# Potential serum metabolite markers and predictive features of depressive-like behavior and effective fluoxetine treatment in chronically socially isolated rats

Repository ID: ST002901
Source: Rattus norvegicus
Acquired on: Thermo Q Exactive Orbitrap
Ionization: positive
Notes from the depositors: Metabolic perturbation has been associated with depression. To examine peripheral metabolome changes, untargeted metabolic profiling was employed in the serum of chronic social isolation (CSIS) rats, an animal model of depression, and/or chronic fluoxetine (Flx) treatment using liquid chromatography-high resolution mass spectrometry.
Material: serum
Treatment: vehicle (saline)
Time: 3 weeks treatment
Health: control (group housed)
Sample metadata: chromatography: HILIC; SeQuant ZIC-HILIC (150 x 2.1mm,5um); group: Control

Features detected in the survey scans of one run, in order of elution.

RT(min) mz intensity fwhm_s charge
24.42 169.9769 2.4e5 13 -
24.42 153.0106 2.1e5 13 -
24.42 141.9830 2.1e5 13 -
24.42 155.9735 2.0e5 13 -
24.42 195.0051 1.7e5 13 -
24.42 157.0056 1.6e5 13 -
24.42 186.9806 1.5e5 13 -
24.42 128.9504 1.4e5 13 -
24.42 137.9872 1.3e5 13 -
24.42 200.9962 1.2e5 13 -
24.42 152.9945 1.2e5 13 -
24.42 113.9632 1.2e5 13 -
24.42 354.9309 8.0e4 30 -
24.42 111.9842 8.0e4 17 -
24.42 228.0070 7.1e4 17 -
24.42 183.9850 7.0e4 17 -
24.42 60.0809 6.5e4 600 -
24.42 238.0268 5.8e4 17 -
24.42 97.9682 4.7e4 17 -
24.42 178.9904 2.9e4 17 -
24.42 167.9983 2.8e4 23 -
24.42 204.1227 2.7e4 23 -
24.42 175.1185 2.5e4 23 -
24.42 269.2102 2.3e4 274 -
24.48 88.0755 1.1e6 92 -
24.48 130.1588 5.3e5 13 -
24.48 84.0572 4.0e5 63 -
24.48 88.0391 3.2e5 92 1
24.48 60.0558 3.0e5 23 -
24.48 82.0480 2.6e5 43 -
24.48 251.1849 5.2e4 208 -
24.48 100.0790 2.8e4 30 -
24.48 89.0594 2.6e4 53 -
24.48 116.0799 2.3e4 23 -
24.53 165.1118 2.5e4 82 -
24.75 102.0547 2.3e5 13 -
24.75 177.0462 2.3e4 86 -
24.75 123.0913 2.2e4 59 -
24.81 137.9981 6.0e4 39 -
24.81 83.0799 3.7e4 46 -
24.81 140.9611 2.2e4 46 -
24.81 182.9914 2.2e4 36 -
24.86 153.9930 6.6e4 49 -
24.97 123.0550 6.5e5 20 -
24.97 90.0548 4.3e5 20 -
24.97 181.9878 3.3e5 49 -
24.97 102.0548 2.5e5 13 -
24.97 67.0417 1.6e5 16 -
24.97 196.0035 1.1e5 43 -
25.03 118.0860 1.0e6 20 -
25.03 138.0659 2.2e4 241 -
25.08 74.0963 1.5e6 33 -
25.08 83.0803 4.2e4 30 -
25.14 104.0704 2.0e5 13 -
25.19 60.0558 2.3e5 16 -
25.19 223.0143 3.1e4 46 -
25.24 124.0886 1.8e5 135 -
25.30 90.0912 6.0e5 30 -
25.30 84.0572 4.2e5 23 -
25.35 74.0963 1.7e6 13 -
25.35 118.0860 1.2e6 16 -
25.35 88.0755 9.4e5 13 -
25.35 105.0421 9.3e5 56 -
25.35 64.0159 9.3e5 36 -
25.35 130.0860 3.2e5 56 -
25.35 60.0446 2.8e5 73 -
25.35 102.0548 2.4e5 112 -
25.35 104.0703 2.2e5 27 -
25.35 67.0417 1.8e5 23 -
25.35 61.0285 1.5e5 23 -
25.35 132.0029 2.9e4 53 -
25.41 141.1131 2.4e5 33 -
25.41 83.0758 2.3e4 40 -
25.41 238.1184 2.2e4 76 -
25.41 133.0631 2.2e4 46 -
25.46 64.0159 6.6e5 23 -
25.46 83.0799 3.8e4 33 -
25.58 118.0860 1.1e6 33 -
25.58 84.0572 5.2e5 30 -
25.58 129.1020 7.5e4 165 -
25.69 61.0285 1.2e5 92 -
25.69 135.0025 1.1e5 224 -
25.74 127.0120 1.3e5 96 -
25.80 257.3026 2.5e4 92 -
25.85 83.0520 1.0e5 26 -
25.85 83.0398 4.5e4 27 -
25.96 83.0682 8.5e4 23 -
26.02 74.0963 1.8e6 60 -
26.02 64.0159 7.8e5 23 -
26.07 123.0852 1.7e6 46 -
26.07 88.0755 9.6e5 89 -
26.07 105.0422 8.1e5 26 -
26.07 114.0660 4.3e5 33 -
26.07 141.1131 2.4e5 30 -
26.07 67.0417 1.9e5 40 -
26.07 238.1114 6.3e4 99 -
26.07 238.0822 2.4e4 89 -
26.07 300.2008 2.2e4 40 -
26.13 130.0860 3.4e5 73 -
26.13 93.0446 4.1e4 233 -
26.18 83.0396 4.0e4 26 -
26.18 96.0572 3.2e4 56 -
26.24 88.0391 3.5e5 36 -
26.24 67.0417 1.8e5 16 -
26.24 83.0679 7.9e4 26 -
26.24 83.0803 5.5e4 30 -
26.35 496.3384 2.3e4 59 -
26.40 104.0704 2.3e5 59 -
26.46 90.0911 5.7e5 16 -
26.46 84.0572 5.2e5 59 -
26.46 141.1131 2.3e5 49 -
26.46 66.0338 1.3e5 53 -
26.46 81.0422 5.9e4 79 -
26.46 68.0495 2.2e4 218 -
26.51 105.0421 7.3e5 79 -
26.51 133.0631 2.9e4 59 -
26.68 60.0445 2.6e5 10 -
26.73 123.0852 1.3e6 23 -
26.73 118.0860 1.0e6 20 -
26.73 88.0391 3.7e5 23 -
26.79 84.0572 4.5e5 17 -
26.79 192.9440 2.6e4 175 -
26.84 60.0445 2.5e5 17 -
26.90 114.0660 3.3e5 133 -
26.95 90.0911 4.5e5 110 -
27.01 84.0572 5.8e5 33 -
27.01 125.0150 2.5e5 50 -
27.01 60.0558 2.1e5 16 -
27.06 83.0803 6.3e4 50 -
27.06 133.0632 3.1e4 13 -
27.12 88.0755 6.8e5 26 -
27.12 83.0697 4.5e4 30 -
27.17 83.0409 3.1e4 26 -
27.17 91.0582 2.4e4 232 -
27.23 118.0860 1.2e6 30 -
27.23 60.0446 3.8e5 30 -
27.28 108.0679 3.7e5 139 -
27.28 79.0290 3.4e5 208 -
27.28 82.0480 3.4e5 36 -
27.28 67.0417 2.1e5 43 -
27.28 72.0807 2.1e5 13 -
27.28 141.1132 2.0e5 83 -
27.28 61.0285 7.6e4 93 -
27.28 106.0523 5.3e4 60 -
27.28 222.1136 5.0e4 43 -
27.28 100.0721 3.8e4 43 -
27.28 165.9251 3.2e4 136 -
27.39 64.0160 3.8e5 27 -
27.45 118.0860 1.1e6 13 -
27.50 74.0599 2.0e5 13 -
27.50 95.0560 2.3e4 169 -
27.56 83.0682 8.5e4 37 -
27.67 118.0860 1.1e6 27 -
27.67 123.0852 8.9e5 36 -
27.67 88.0755 5.0e5 80 -
27.67 130.0860 4.2e5 53 -
27.67 67.0417 2.3e5 158 -
27.67 72.0807 2.1e5 33 -
27.67 74.0599 1.9e5 27 1
27.67 84.0441 9.2e4 86 -
27.67 83.0805 6.9e4 37 -
27.67 228.0070 2.2e4 63 -
27.72 84.0572 6.5e5 30 -
27.72 108.0680 4.0e5 30 -
27.83 125.0150 1.6e5 57 -
27.83 81.0424 5.9e4 167 -
27.83 111.0200 3.2e4 23 -
27.89 84.0806 5.7e5 17 -
27.89 83.0518 1.3e5 20 -
27.89 199.9748 2.7e4 17 -
27.94 240.1055 3.3e4 43 -
28.00 84.0572 6.4e5 20 -
28.00 105.0421 5.7e5 114 -
28.00 82.0480 3.4e5 53 -
28.00 76.0393 5.6e4 13 -
28.00 100.0789 3.0e4 37 -
28.05 118.0860 1.1e6 33 -
28.05 108.0680 3.6e5 108 -
28.05 83.0802 6.6e4 30 -
28.05 87.0997 3.2e4 114 -
28.05 146.1172 2.9e4 80 -
28.17 83.0399 7.7e4 60 -
28.17 85.0395 2.4e4 225 -
28.22 172.9559 8.2e4 60 -
28.22 171.1376 6.2e4 172 -
28.22 141.9830 4.1e4 60 -
28.22 157.0056 3.9e4 43 -
28.22 191.9616 3.6e4 53 -
28.22 131.5333 3.5e4 50 -
28.22 282.2782 2.3e4 84 -
28.28 84.0572 7.3e5 23 -
28.28 110.0198 2.8e5 90 -
28.28 110.5215 2.5e4 70 -
28.33 83.0517 1.3e5 43 -
28.33 106.0524 4.9e4 108 -
28.33 238.1037 3.9e4 27 -
28.33 89.0424 2.6e4 174 -
28.33 89.5065 2.4e4 30 -
28.39 61.0398 1.8e6 17 -
28.39 74.0963 4.9e5 27 -
28.39 130.5331 3.2e4 20 -
28.56 84.0572 9.0e5 23 -
28.56 64.0159 3.7e5 61 -
28.61 84.0806 6.6e5 54 -
28.61 213.9824 8.9e4 134 -
28.61 127.0387 5.3e4 84 -
28.61 100.0721 3.4e4 63 -
28.61 129.1384 3.0e4 71 -
28.61 240.1054 2.6e4 23 -
28.61 215.9793 2.5e4 70 -
28.61 232.9882 2.3e4 140 -
28.67 60.0446 1.2e6 70 1
28.67 81.0474 4.7e4 44 -
28.78 74.0963 4.8e5 85 -
28.84 83.0400 9.6e4 51 -
28.84 83.0805 8.4e4 37 -
28.84 786.5969 2.3e4 117 -
28.89 83.0727 5.2e4 57 -
28.89 184.9327 2.4e4 47 -
28.89 62.0368 2.2e4 64 -
29.00 60.0446 1.3e6 37 -
29.00 101.0708 2.1e5 77 -
29.00 72.0807 2.0e5 108 -
29.06 84.0572 9.3e5 13 1
29.06 84.0805 6.5e5 44 -
29.06 116.0704 6.3e5 104 -
29.06 102.0660 4.5e5 125 -
29.06 130.0860 4.0e5 74 -
29.06 145.0492 1.2e5 71 -
29.06 810.5962 3.4e4 100 1
29.06 133.0632 3.0e4 78 -
29.12 124.0885 4.3e4 23 -
29.12 758.5659 4.0e4 117 -
29.17 118.0860 1.0e6 121 -
29.17 88.0391 6.0e5 94 -
29.17 83.0104 2.2e4 17 -
29.23 84.0572 8.3e5 24 1
29.23 83.0629 7.6e5 31 -
29.23 342.3357 5.5e5 81 1
29.23 118.1224 1.1e5 24 -
29.23 110.5216 3.1e4 10 -
29.23 382.3305 2.6e4 30 -
29.23 340.3199 2.5e4 54 -
29.23 142.0860 2.2e4 37 -
29.29 366.3357 3.6e5 81 1
29.29 370.3669 3.2e5 84 1
29.29 390.3356 2.3e5 104 1
29.29 368.3514 1.5e5 81 1
29.29 124.0887 4.8e4 34 -
29.29 782.5655 3.4e4 91 1
29.29 225.1955 2.2e4 41 -
29.34 60.0446 1.3e6 20 -
29.40 83.0407 4.7e4 41 -
29.45 123.0852 3.2e5 52 -
29.45 83.0689 1.0e5 31 -
29.51 60.0446 1.0e6 21 -
29.51 84.0572 5.9e5 17 -
29.68 88.0391 4.8e5 24 -
29.74 60.0446 6.4e5 10 -
29.85 72.0807 1.6e5 56 -
29.91 116.0704 5.6e5 14 -
29.91 60.0446 5.5e5 45 -
29.97 108.0680 3.3e5 24 -
30.03 84.0572 4.5e5 59 -
30.03 83.0804 3.4e4 38 -
30.08 88.0391 6.6e5 38 -
30.14 130.0862 3.2e5 21 -
30.20 133.0631 2.2e4 56 -
30.32 130.0860 4.5e5 35 -
30.32 129.1383 3.3e4 14 -
30.32 124.0886 3.2e4 31 -
30.37 67.0417 1.4e5 35 -
30.43 83.0804 5.2e4 14 -
30.55 368.3514 1.3e5 14 -
30.55 343.3392 1.2e5 14 -
30.73 105.0421 2.8e5 18 -
30.84 67.0417 1.2e5 18 -
31.02 342.3356 7.6e5 14 1
31.02 366.3357 3.8e5 28 1
31.02 370.3669 3.5e5 28 1
31.02 390.3355 2.7e5 14 1
31.02 368.3514 1.7e5 14 1
31.02 118.1224 1.2e5 32 -
31.02 83.0694 6.2e4 18 -
31.02 153.0655 3.0e4 46 -
31.02 156.0418 3.0e4 32 -
31.02 416.3507 2.5e4 21 -
31.08 130.0860 4.9e5 70 -
31.08 108.0680 3.8e5 63 -
31.08 72.0807 1.6e5 32 -
31.08 67.0417 1.3e5 18 -
31.08 106.0524 3.6e4 77 -
31.08 133.0632 2.7e4 46 -
31.14 104.1067 1.1e6 14 -
31.14 84.0572 4.5e5 28 -
31.14 105.0421 3.0e5 28 -
31.14 64.0159 2.3e5 35 -
31.14 100.0789 2.2e4 53 -
31.20 83.0579 4.2e5 60 -
31.25 74.0963 3.9e5 95 -
31.25 83.0402 3.8e4 46 -
31.31 130.0862 4.2e5 25 -
31.31 98.0599 2.3e5 105 -
31.43 84.0573 4.0e5 39 -
31.49 74.0963 2.8e5 14 -
31.49 72.0807 1.6e5 39 -
31.66 61.0398 8.0e5 14 -
31.72 83.0516 5.4e4 49 -
31.90 104.1068 1.2e6 18 -
31.90 61.0398 1.0e6 25 -
31.96 118.0860 8.3e5 46 -
31.96 98.0599 2.6e5 81 -
31.96 72.0807 1.7e5 53 -
31.96 83.0533 6.1e4 49 -
31.96 81.0423 4.2e4 95 -
32.02 83.0725 2.3e4 49 -
32.13 130.0860 4.5e5 42 -
32.13 106.0524 3.6e4 42 -
32.19 60.0446 4.6e5 53 -
32.25 104.1068 1.2e6 32 -
32.25 83.0805 3.8e4 39 -
32.31 61.0398 8.9e5 25 -
32.31 118.0860 8.1e5 25 -
32.37 84.0572 4.0e5 32 -
32.43 83.0520 7.9e4 39 -
